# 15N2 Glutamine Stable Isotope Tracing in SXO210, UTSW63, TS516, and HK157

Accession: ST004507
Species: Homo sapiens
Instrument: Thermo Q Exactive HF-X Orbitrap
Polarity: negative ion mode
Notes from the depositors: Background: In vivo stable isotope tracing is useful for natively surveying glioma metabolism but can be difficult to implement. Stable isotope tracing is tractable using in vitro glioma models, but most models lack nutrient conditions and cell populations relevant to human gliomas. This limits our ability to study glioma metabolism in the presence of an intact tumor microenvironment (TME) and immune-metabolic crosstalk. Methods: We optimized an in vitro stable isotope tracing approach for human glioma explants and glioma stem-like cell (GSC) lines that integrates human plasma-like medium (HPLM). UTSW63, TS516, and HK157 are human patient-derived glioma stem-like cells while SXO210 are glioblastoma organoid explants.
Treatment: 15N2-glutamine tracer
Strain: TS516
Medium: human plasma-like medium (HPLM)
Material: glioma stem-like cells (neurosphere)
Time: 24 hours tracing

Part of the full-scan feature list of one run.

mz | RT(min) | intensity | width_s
126.017 | 2.00 | 6.0e5 | 264
168.985 | 2.00 | 9.9e4 | 46
241.083 | 2.02 | 4.5e5 | 21
277.059 | 2.02 | 1.7e5 | 15
73.018 | 2.02 | 7.8e4 | 37
301.104 | 2.04 | 1.1e5 | 15
384.830 | 2.04 | 7.3e4 | 38
279.056 | 2.04 | 6.3e4 | 12
125.035 | 2.06 | 3.1e5 | 15
140.986 | 2.06 | 5.1e4 | 8
101.042 | 2.06 | 4.9e4 | 36
199.951 | 2.08 | 1.7e5 | 13
304.078 | 2.08 | 5.3e4 | 15
135.945 | 2.10 | 8.7e5 | 5
244.982 | 2.10 | 5.7e4 | 24
242.086 | 2.10 | 4.5e4 | 29
168.993 | 2.11 | 6.6e4 | 13
384.986 | 2.11 | 5.3e4 | 45
349.022 | 2.13 | 5.9e4 | 62
156.991 | 2.19 | 9.1e5 | 44
385.110 | 2.21 | 7.0e4 | 35
212.028 | 2.21 | 5.3e4 | 7
115.003 | 2.23 | 4.5e4 | 53
321.027 | 2.25 | 6.3e4 | 51
100.961 | 2.27 | 3.3e5 | 21
384.831 | 2.27 | 6.5e4 | 69
172.958 | 2.29 | 9.1e5 | 54
96.977 | 2.31 | 2.0e5 | 19
179.021 | 2.33 | 5.7e5 | 6
124.996 | 2.33 | 9.1e4 | 20
124.996 | 2.33 | 6.7e4 | 8
101.079 | 2.33 | 5.0e4 | 35
125.024 | 2.35 | 1.5e5 | 23
89.043 | 2.35 | 5.5e4 | 62
212.027 | 2.38 | 6.6e4 | 19
146.024 | 2.40 | 5.9e4 | 21
241.072 | 2.40 | 4.8e4 | 22
105.017 | 2.42 | 5.6e4 | 80
162.903 | 2.42 | 5.5e4 | 15
160.949 | 2.42 | 5.0e4 | 71
228.160 | 2.42 | 4.9e4 | 17
787.532 | 2.42 | 4.6e4 | 13
96.977 | 2.44 | 2.2e5 | 7
186.077 | 2.44 | 5.6e4 | 80
236.021 | 2.44 | 5.3e4 | 43
139.007 | 2.46 | 9.9e4 | 29
224.852 | 2.46 | 9.4e4 | 6
74.962 | 2.46 | 4.6e4 | 29
156.955 | 2.48 | 7.4e4 | 66
212.015 | 2.48 | 6.9e4 | 23
125.025 | 2.50 | 1.9e5 | 15
212.079 | 2.50 | 1.1e5 | 22
133.991 | 2.50 | 1.0e5 | 17
212.015 | 2.50 | 9.0e4 | 31
385.114 | 2.50 | 5.7e4 | 28
166.016 | 2.52 | 7.8e4 | 32
225.007 | 2.52 | 6.9e4 | 7
99.020 | 2.52 | 6.1e4 | 71
78.967 | 2.52 | 4.8e4 | 68
139.975 | 2.54 | 5.7e4 | 50
186.933 | 2.54 | 4.8e4 | 72
96.977 | 2.56 | 2.1e5 | 6
123.902 | 2.56 | 8.1e4 | 15
135.986 | 2.56 | 5.8e4 | 16
273.076 | 2.56 | 4.4e4 | 35
204.913 | 2.58 | 1.3e5 | 85
211.964 | 2.58 | 1.2e5 | 21
158.871 | 2.58 | 8.9e4 | 12
273.065 | 2.58 | 7.3e4 | 33
151.903 | 2.58 | 6.1e4 | 10
116.934 | 2.60 | 8.5e5 | 13
149.905 | 2.60 | 1.3e5 | 15
94.978 | 2.60 | 6.2e4 | 22
135.045 | 2.60 | 5.3e4 | 43
147.946 | 2.60 | 5.1e4 | 9
136.969 | 2.60 | 4.9e4 | 94
167.020 | 2.62 | 1.3e5 | 35
85.999 | 2.62 | 9.4e4 | 82
224.852 | 2.62 | 8.1e4 | 7
168.994 | 2.62 | 6.5e4 | 15
187.061 | 2.62 | 4.4e4 | 36
160.015 | 2.64 | 2.0e5 | 34
101.042 | 2.64 | 6.5e4 | 79
260.879 | 2.64 | 4.6e4 | 9
168.987 | 2.66 | 1.7e5 | 10
88.040 | 2.66 | 8.0e4 | 26
185.014 | 2.66 | 7.8e4 | 54
354.052 | 2.68 | 2.2e5 | 52
169.029 | 2.68 | 1.1e5 | 15
150.056 | 2.68 | 5.1e4 | 29
180.981 | 2.70 | 1.5e5 | 17
212.016 | 2.70 | 1.0e5 | 16
194.937 | 2.70 | 8.5e4 | 52
385.110 | 2.70 | 6.8e4 | 51
77.014 | 2.70 | 5.4e4 | 66
155.009 | 2.70 | 5.3e4 | 29
164.048 | 2.70 | 5.1e4 | 56
225.006 | 2.70 | 5.1e4 | 21
213.005 | 2.71 | 8.7e4 | 105
137.996 | 2.71 | 6.3e4 | 47
195.014 | 2.73 | 8.7e4 | 126
73.041 | 2.73 | 5.3e4 | 48
178.963 | 2.75 | 4.5e4 | 77
196.028 | 2.75 | 4.4e4 | 16
105.920 | 2.77 | 4.9e5 | 10
103.921 | 2.77 | 2.0e5 | 10
101.923 | 2.77 | 7.1e4 | 9
233.041 | 2.77 | 4.7e4 | 58
72.993 | 2.79 | 6.1e5 | 42
125.025 | 2.79 | 2.2e5 | 30
166.016 | 2.79 | 7.8e4 | 27
376.033 | 2.79 | 6.9e4 | 63
246.057 | 2.79 | 6.7e4 | 82
107.920 | 2.81 | 1.0e5 | 9
224.851 | 2.81 | 9.4e4 | 31
391.005 | 2.81 | 6.3e4 | 52
102.923 | 2.81 | 5.6e4 | 10
165.007 | 2.81 | 5.0e4 | 73
168.031 | 2.83 | 2.6e5 | 112
168.066 | 2.83 | 2.6e5 | 28
143.035 | 2.83 | 6.9e4 | 45
168.994 | 2.83 | 6.8e4 | 6
108.983 | 2.83 | 5.9e4 | 44
140.986 | 2.83 | 5.8e4 | 55
174.963 | 2.83 | 4.7e4 | 40
166.051 | 2.85 | 6.9e4 | 20
186.007 | 2.85 | 5.6e4 | 49
198.014 | 2.85 | 4.9e4 | 64
185.118 | 2.87 | 5.1e4 | 63
816.576 | 2.87 | 4.4e4 | 15
115.040 | 2.89 | 5.2e5 | 37
121.031 | 2.89 | 4.8e5 | 50
99.006 | 2.89 | 1.4e5 | 98
211.028 | 2.89 | 5.1e4 | 20
96.977 | 2.91 | 2.7e5 | 26
96.985 | 2.91 | 8.6e4 | 55
110.036 | 2.91 | 7.3e4 | 41
116.972 | 2.91 | 7.1e4 | 78
861.550 | 2.91 | 5.8e4 | 39
176.994 | 2.91 | 5.8e4 | 82
355.044 | 2.91 | 5.6e4 | 51
236.096 | 2.93 | 7.3e4 | 26
375.030 | 2.93 | 7.3e4 | 51
212.028 | 2.93 | 7.1e4 | 13
87.047 | 2.93 | 5.2e4 | 34
164.049 | 2.93 | 4.5e4 | 34
194.940 | 2.95 | 1.1e5 | 70
185.006 | 2.95 | 6.2e4 | 10
108.902 | 2.95 | 5.5e4 | 51
144.954 | 2.95 | 5.2e4 | 19
225.007 | 2.95 | 5.2e4 | 14
113.061 | 2.95 | 4.5e4 | 29
212.078 | 2.97 | 1.3e5 | 36
169.030 | 2.97 | 1.3e5 | 28
109.025 | 2.97 | 5.8e4 | 51
95.980 | 2.99 | 4.3e5 | 84
152.986 | 2.99 | 1.8e5 | 15
139.938 | 2.99 | 1.1e5 | 78
137.012 | 2.99 | 5.4e4 | 45
155.947 | 2.99 | 5.3e4 | 41
209.003 | 2.99 | 4.8e4 | 100
137.991 | 3.01 | 6.6e4 | 35
114.010 | 3.01 | 4.5e4 | 99
160.015 | 3.03 | 2.0e5 | 6
172.929 | 3.03 | 9.5e4 | 78
185.082 | 3.03 | 9.4e4 | 55
212.016 | 3.03 | 9.2e4 | 14
192.087 | 3.03 | 8.7e4 | 24
150.947 | 3.03 | 5.9e4 | 71
384.986 | 3.03 | 5.4e4 | 21
157.994 | 3.03 | 5.0e4 | 73
72.993 | 3.04 | 6.1e5 | 8
167.020 | 3.04 | 1.5e5 | 30
157.999 | 3.04 | 9.4e4 | 125
184.938 | 3.04 | 8.3e4 | 96
277.184 | 3.04 | 6.6e4 | 51
185.154 | 3.04 | 5.5e4 | 15
254.874 | 3.04 | 4.8e4 | 27
222.976 | 3.04 | 4.6e4 | 25
137.940 | 3.06 | 8.0e5 | 79
138.987 | 3.06 | 2.2e5 | 90
195.042 | 3.06 | 1.9e5 | 118
116.928 | 3.06 | 1.8e5 | 71
224.853 | 3.06 | 8.8e4 | 40
223.030 | 3.06 | 5.1e4 | 54
305.215 | 3.06 | 4.9e4 | 50
265.148 | 3.08 | 2.4e5 | 68
142.957 | 3.08 | 1.6e5 | 19
168.949 | 3.08 | 1.1e5 | 43
220.887 | 3.08 | 9.8e4 | 72
220.037 | 3.08 | 7.3e4 | 46
184.964 | 3.08 | 5.4e4 | 28
236.105 | 3.08 | 5.0e4 | 72
74.962 | 3.08 | 4.5e4 | 28
152.939 | 3.10 | 8.5e4 | 76
73.018 | 3.10 | 6.1e4 | 90
291.200 | 3.10 | 5.7e4 | 46
139.015 | 3.10 | 4.6e4 | 47
94.963 | 3.12 | 1.8e5 | 46
312.172 | 3.12 | 9.0e4 | 72
100.985 | 3.12 | 7.1e4 | 28
174.509 | 3.12 | 6.2e4 | 23
270.880 | 3.12 | 6.1e4 | 49
156.007 | 3.12 | 4.7e4 | 101
124.974 | 3.14 | 1.9e5 | 43
94.964 | 3.14 | 1.5e5 | 13
134.996 | 3.14 | 7.9e4 | 45
205.026 | 3.14 | 6.4e4 | 134
232.979 | 3.14 | 6.0e4 | 62
223.031 | 3.14 | 5.9e4 | 33
174.964 | 3.14 | 5.6e4 | 37
158.970 | 3.14 | 5.5e4 | 78
166.054 | 3.16 | 7.8e5 | 97
196.065 | 3.16 | 7.1e5 | 28
154.947 | 3.16 | 4.0e5 | 75
160.015 | 3.16 | 2.0e5 | 12
173.957 | 3.16 | 1.9e5 | 73
367.052 | 3.16 | 1.7e5 | 181
85.004 | 3.16 | 9.2e4 | 42
188.010 | 3.16 | 6.6e4 | 36
384.833 | 3.16 | 6.1e4 | 43
717.527 | 3.16 | 5.1e4 | 47
212.015 | 3.18 | 8.9e4 | 80
94.979 | 3.18 | 8.6e4 | 30
168.999 | 3.20 | 8.2e4 | 26
151.040 | 3.20 | 4.8e4 | 41
241.039 | 3.22 | 1.0e5 | 78
254.961 | 3.22 | 9.1e4 | 64
77.969 | 3.22 | 7.3e4 | 11
152.017 | 3.22 | 6.5e4 | 19
140.986 | 3.22 | 5.9e4 | 13
116.962 | 3.22 | 4.5e4 | 45
171.066 | 3.24 | 1.6e5 | 33
371.059 | 3.24 | 1.1e5 | 43
156.998 | 3.24 | 7.2e4 | 8
385.113 | 3.24 | 5.9e4 | 22
172.098 | 3.24 | 4.9e4 | 45
141.048 | 3.24 | 4.5e4 | 82
72.993 | 3.26 | 6.2e5 | 14
124.991 | 3.26 | 1.5e5 | 6
180.974 | 3.26 | 1.1e5 | 26
214.939 | 3.26 | 8.9e4 | 37
327.180 | 3.26 | 8.7e4 | 30
168.913 | 3.26 | 6.8e4 | 79
141.923 | 3.26 | 5.3e4 | 34
139.978 | 3.26 | 5.1e4 | 46
142.004 | 3.26 | 4.7e4 | 37
220.944 | 3.26 | 4.6e4 | 56
154.966 | 3.26 | 4.4e4 | 86
231.974 | 3.28 | 3.2e5 | 20
136.045 | 3.28 | 7.3e4 | 38
89.043 | 3.28 | 4.5e4 | 22
293.175 | 3.30 | 1.6e5 | 58
198.965 | 3.30 | 5.2e4 | 73
164.984 | 3.30 | 5.2e4 | 43
196.900 | 3.30 | 5.2e4 | 52
160.015 | 3.32 | 1.8e5 | 5
156.998 | 3.32 | 8.4e4 | 16
270.935 | 3.32 | 8.4e4 | 63
166.016 | 3.32 | 6.4e4 | 15
108.983 | 3.32 | 5.8e4 | 120
130.957 | 3.32 | 5.3e4 | 36
190.895 | 3.32 | 4.8e4 | 42
134.973 | 3.34 | 2.9e5 | 94
111.020 | 3.34 | 2.7e5 | 45
210.913 | 3.34 | 1.7e5 | 76
173.515 | 3.34 | 5.5e4 | 49
185.058 | 3.34 | 5.3e4 | 22
143.991 | 3.34 | 4.7e4 | 18
203.021 | 3.34 | 4.7e4 | 40
192.957 | 3.36 | 2.3e5 | 92
198.954 | 3.36 | 1.1e5 | 93
125.996 | 3.36 | 9.0e4 | 78
309.170 | 3.36 | 6.0e4 | 51
176.983 | 3.38 | 5.1e5 | 87
157.989 | 3.38 | 9.9e4 | 65
150.989 | 3.38 | 6.7e4 | 41
816.576 | 3.38 | 5.4e4 | 28
160.935 | 3.38 | 4.5e4 | 13
162.077 | 3.39 | 5.4e5 | 15
124.991 | 3.39 | 3.7e5 | 12
94.998 | 3.39 | 1.6e5 | 13
261.134 | 3.39 | 1.6e5 | 42
156.001 | 3.39 | 1.3e5 | 85
87.020 | 3.39 | 9.8e4 | 57
196.026 | 3.39 | 6.4e4 | 54
292.891 | 3.39 | 5.3e4 | 53
131.071 | 3.39 | 5.1e4 | 9
254.906 | 3.39 | 4.7e4 | 57
232.924 | 3.41 | 2.1e5 | 47
160.015 | 3.41 | 1.8e5 | 22
166.016 | 3.41 | 7.6e4 | 23
185.014 | 3.41 | 7.2e4 | 13
94.983 | 3.41 | 6.4e4 | 21
185.056 | 3.41 | 6.1e4 | 54
183.013 | 3.41 | 6.0e4 | 14
223.098 | 3.41 | 5.2e4 | 74
184.026 | 3.45 | 7.2e4 | 67
109.942 | 3.45 | 5.8e4 | 62
744.555 | 3.45 | 4.7e4 | 16
135.986 | 3.47 | 7.6e4 | 48
184.964 | 3.47 | 6.0e4 | 117
222.975 | 3.47 | 5.6e4 | 70
212.016 | 3.49 | 8.8e4 | 9
136.045 | 3.49 | 4.6e4 | 7
213.018 | 3.53 | 1.5e5 | 37
156.912 | 3.57 | 5.6e4 | 13
125.003 | 3.59 | 4.7e4 | 27
289.011 | 3.59 | 4.6e4 | 25
158.927 | 3.61 | 1.3e5 | 18
200.912 | 3.61 | 7.2e4 | 63
142.953 | 3.63 | 3.8e5 | 14
205.964 | 3.63 | 8.8e4 | 14
148.906 | 3.63 | 5.0e4 | 12
154.914 | 3.65 | 8.9e5 | 9
269.063 | 3.65 | 1.4e5 | 15
131.908 | 3.65 | 7.1e4 | 16
497.167 | 3.65 | 4.4e4 | 30
115.934 | 3.67 | 1.7e5 | 18
124.974 | 3.67 | 1.4e5 | 12
211.965 | 3.67 | 1.0e5 | 12
116.958 | 3.67 | 9.6e4 | 11
146.908 | 3.67 | 7.3e4 | 16
209.977 | 3.67 | 6.4e4 | 23
117.931 | 3.67 | 4.8e4 | 13
212.027 | 3.69 | 6.4e4 | 26
283.048 | 3.69 | 5.9e4 | 43
233.103 | 3.69 | 5.3e4 | 27
217.026 | 3.71 | 2.9e5 | 85
105.960 | 3.71 | 1.7e5 | 20
272.032 | 3.71 | 1.6e5 | 73
125.002 | 3.71 | 8.0e4 | 32
159.102 | 3.71 | 7.7e4 | 11
248.080 | 3.73 | 2.4e5 | 65
360.239 | 3.73 | 1.7e5 | 43
169.029 | 3.73 | 1.1e5 | 7
200.129 | 3.73 | 1.0e5 | 15
96.960 | 3.73 | 7.3e4 | 19
185.013 | 3.73 | 4.8e4 | 26
241.072 | 3.77 | 5.7e4 | 28
212.029 | 3.79 | 5.1e4 | 20
156.991 | 3.80 | 7.7e5 | 7
119.947 | 3.80 | 2.2e5 | 145
168.985 | 3.80 | 1.0e5 | 40
158.046 | 3.80 | 4.8e4 | 19
155.010 | 3.80 | 4.7e4 | 40
315.181 | 3.82 | 1.2e5 | 9
203.032 | 3.82 | 8.5e4 | 14
101.981 | 3.82 | 6.1e4 | 22
163.015 | 3.82 | 6.0e4 | 28
135.986 | 3.82 | 5.9e4 | 35
190.895 | 3.82 | 5.2e4 | 30
122.033 | 3.84 | 6.6e5 | 14
168.948 | 3.84 | 1.3e5 | 11
93.034 | 3.84 | 9.7e4 | 14
168.993 | 3.84 | 5.8e4 | 15
126.019 | 3.84 | 5.6e4 | 55
75.966 | 3.84 | 4.9e4 | 18
190.016 | 3.86 | 1.2e5 | 112
172.929 | 3.86 | 9.5e4 | 60
157.050 | 3.86 | 6.8e4 | 15
215.092 | 3.86 | 6.4e4 | 15
185.998 | 3.86 | 4.6e4 | 19
72.993 | 3.88 | 4.0e5 | 11
121.027 | 3.88 | 7.1e4 | 12
134.996 | 3.88 | 6.3e4 | 29
223.919 | 3.88 | 5.0e4 | 28
182.988 | 3.88 | 4.6e4 | 32
174.964 | 3.88 | 4.6e4 | 12
121.055 | 3.90 | 1.2e5 | 14
224.852 | 3.90 | 7.9e4 | 19
159.066 | 3.90 | 6.7e4 | 11
168.913 | 3.90 | 5.7e4 | 15
169.031 | 3.92 | 1.2e5 | 15
212.079 | 3.92 | 9.8e4 | 36
229.039 | 3.92 | 8.0e4 | 15
94.998 | 3.92 | 8.0e4 | 18
258.921 | 3.92 | 8.0e4 | 58
127.003 | 3.92 | 7.6e4 | 29
136.045 | 3.92 | 5.2e4 | 16
87.060 | 3.92 | 5.1e4 | 8
160.015 | 3.94 | 1.4e5 | 30
152.939 | 3.94 | 7.8e4 | 41
194.937 | 3.94 | 5.8e4 | 40
241.039 | 3.94 | 5.7e4 | 29
217.108 | 3.94 | 5.5e4 | 20
129.055 | 3.96 | 2.2e5 | 194
192.957 | 3.96 | 2.1e5 | 88
210.913 | 3.96 | 1.4e5 | 47
173.957 | 3.96 | 1.2e5 | 125
94.925 | 3.96 | 6.8e4 | 127
206.010 | 3.96 | 4.9e4 | 100
176.983 | 3.98 | 4.0e5 | 89
134.973 | 3.98 | 2.2e5 | 58
198.954 | 3.98 | 1.2e5 | 40
92.928 | 3.98 | 1.1e5 | 60
157.989 | 3.98 | 7.0e4 | 40
257.176 | 3.98 | 4.7e4 | 8
192.066 | 4.00 | 1.2e5 | 25
156.955 | 4.00 | 8.4e4 | 44
